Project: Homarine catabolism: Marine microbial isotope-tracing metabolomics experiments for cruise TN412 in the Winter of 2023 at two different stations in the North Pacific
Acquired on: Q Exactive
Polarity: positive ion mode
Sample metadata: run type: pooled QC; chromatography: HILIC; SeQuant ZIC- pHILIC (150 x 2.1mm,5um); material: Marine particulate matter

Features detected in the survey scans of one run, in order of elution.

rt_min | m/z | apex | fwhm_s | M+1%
19.15 | 556.827 | 5.5e4 | 8 | -
19.15 | 341.862 | 4.3e4 | 18 | -
19.15 | 362.910 | 4.0e4 | 16 | -
19.15 | 303.915 | 3.6e4 | 15 | -
19.15 | 394.905 | 3.5e4 | 16 | -
19.15 | 340.928 | 2.9e4 | 13 | -
19.15 | 776.738 | 2.4e4 | 9 | -
19.16 | 75.056 | 1.9e5 | 13 | -
19.16 | 156.991 | 5.2e4 | 69 | -
19.16 | 345.884 | 5.0e4 | 15 | -
19.16 | 285.964 | 2.8e4 | 14 | -
19.16 | 490.893 | 2.7e4 | 15 | -
19.18 | 278.862 | 1.2e5 | 16 | -
19.18 | 93.022 | 9.0e4 | 286 | -
19.18 | 111.056 | 4.4e4 | 281 | -
19.18 | 304.857 | 3.1e4 | 16 | -
19.18 | 535.781 | 2.7e4 | 11 | -
19.18 | 344.929 | 2.7e4 | 16 | -
19.18 | 347.879 | 2.4e4 | 14 | -
19.19 | 92.037 | 1.9e5 | 45 | -
19.19 | 279.915 | 1.5e5 | 15 | -
19.19 | 519.814 | 1.4e5 | 11 | -
19.19 | 360.906 | 1.4e5 | 15 | -
19.19 | 113.108 | 9.7e4 | 364 | -
19.19 | 316.928 | 9.2e4 | 14 | -
19.19 | 299.901 | 8.5e4 | 15 | -
19.19 | 306.852 | 8.3e4 | 21 | -
19.19 | 497.832 | 6.9e4 | 8 | -
19.19 | 524.769 | 6.7e4 | 11 | -
19.19 | 502.787 | 4.5e4 | 8 | -
19.19 | 546.751 | 4.5e4 | 10 | -
19.19 | 321.884 | 4.5e4 | 17 | -
19.19 | 561.783 | 3.9e4 | 9 | -
19.19 | 536.840 | 2.7e4 | 8 | -
19.19 | 495.849 | 2.6e4 | 18 | -
19.21 | 80.050 | 6.1e4 | 436 | -
19.21 | 325.897 | 5.8e4 | 17 | -
19.21 | 382.888 | 4.5e4 | 18 | -
19.21 | 307.946 | 3.1e4 | 17 | -
19.21 | 178.123 | 2.8e4 | 91 | -
19.21 | 335.909 | 2.6e4 | 24 | -
19.21 | 399.861 | 2.4e4 | 22 | -
19.21 | 303.902 | 2.3e4 | 19 | -
19.22 | 60.045 | 1.4e5 | 28 | -
19.22 | 322.826 | 3.3e4 | 20 | -
19.22 | 326.839 | 2.6e4 | 18 | -
19.26 | 363.843 | 2.5e4 | 19 | -
19.27 | 367.865 | 3.4e4 | 21 | -
19.32 | 207.018 | 5.8e4 | 68 | -
19.35 | 200.968 | 3.2e4 | 32 | -
19.37 | 64.017 | 3.5e4 | 50 | -
19.38 | 176.116 | 7.6e4 | 22 | -
19.40 | 374.904 | 2.8e4 | 59 | -
19.40 | 197.101 | 2.8e4 | 9 | -
19.43 | 102.092 | 1.1e5 | 11 | -
19.48 | 120.024 | 2.0e5 | 52 | -
19.48 | 294.952 | 3.9e4 | 85 | -
19.51 | 137.984 | 8.6e4 | 24 | -
19.51 | 144.043 | 4.3e4 | 93 | -
19.53 | 75.056 | 1.9e5 | 21 | -
19.54 | 197.017 | 1.3e5 | 362 | -
19.56 | 164.067 | 1.0e5 | 204 | -
19.56 | 180.044 | 5.8e4 | 79 | -
19.60 | 297.960 | 6.9e4 | 222 | -
19.62 | 140.021 | 2.5e4 | 73 | -
19.65 | 273.960 | 4.1e4 | 52 | -
19.67 | 60.045 | 1.5e5 | 14 | -
19.72 | 137.984 | 8.0e4 | 10 | -
19.72 | 84.064 | 4.4e4 | 52 | -
19.72 | 157.029 | 3.2e4 | 50 | -
19.73 | 111.067 | 4.4e4 | 363 | -
19.75 | 313.996 | 2.9e4 | 30 | -
19.77 | 219.983 | 7.7e4 | 249 | -
19.77 | 203.956 | 3.7e4 | 32 | -
19.78 | 337.899 | 2.3e5 | 14 | -
19.78 | 62.982 | 1.2e5 | 129 | -
19.78 | 354.926 | 4.9e4 | 10 | -
19.78 | 168.946 | 2.8e4 | 53 | -
19.80 | 364.836 | 4.0e4 | 12 | -
19.80 | 142.006 | 2.8e4 | 17 | -
19.80 | 244.191 | 2.4e4 | 95 | -
19.81 | 282.030 | 3.3e4 | 107 | -
19.83 | 342.855 | 7.0e4 | 12 | -
19.84 | 274.994 | 3.0e4 | 52 | -
19.88 | 75.056 | 2.0e5 | 20 | -
19.88 | 257.267 | 3.0e4 | 82 | -
19.89 | 98.097 | 5.0e4 | 207 | -
19.91 | 135.102 | 3.6e4 | 65 | -
19.91 | 229.199 | 2.6e4 | 59 | -
19.93 | 257.968 | 4.0e4 | 56 | -
19.96 | 142.061 | 6.8e4 | 275 | -
19.96 | 233.967 | 4.0e4 | 237 | -
20.00 | 142.006 | 2.9e4 | 6 | -
20.02 | 102.092 | 1.4e5 | 41 | -
20.02 | 77.039 | 4.9e4 | 21 | -
20.02 | 73.065 | 3.1e4 | 15 | -
20.02 | 153.091 | 2.5e4 | 25 | -
20.04 | 228.196 | 1.1e5 | 546 | -
20.04 | 339.264 | 4.1e4 | 85 | -
20.04 | 275.940 | 3.6e4 | 78 | -
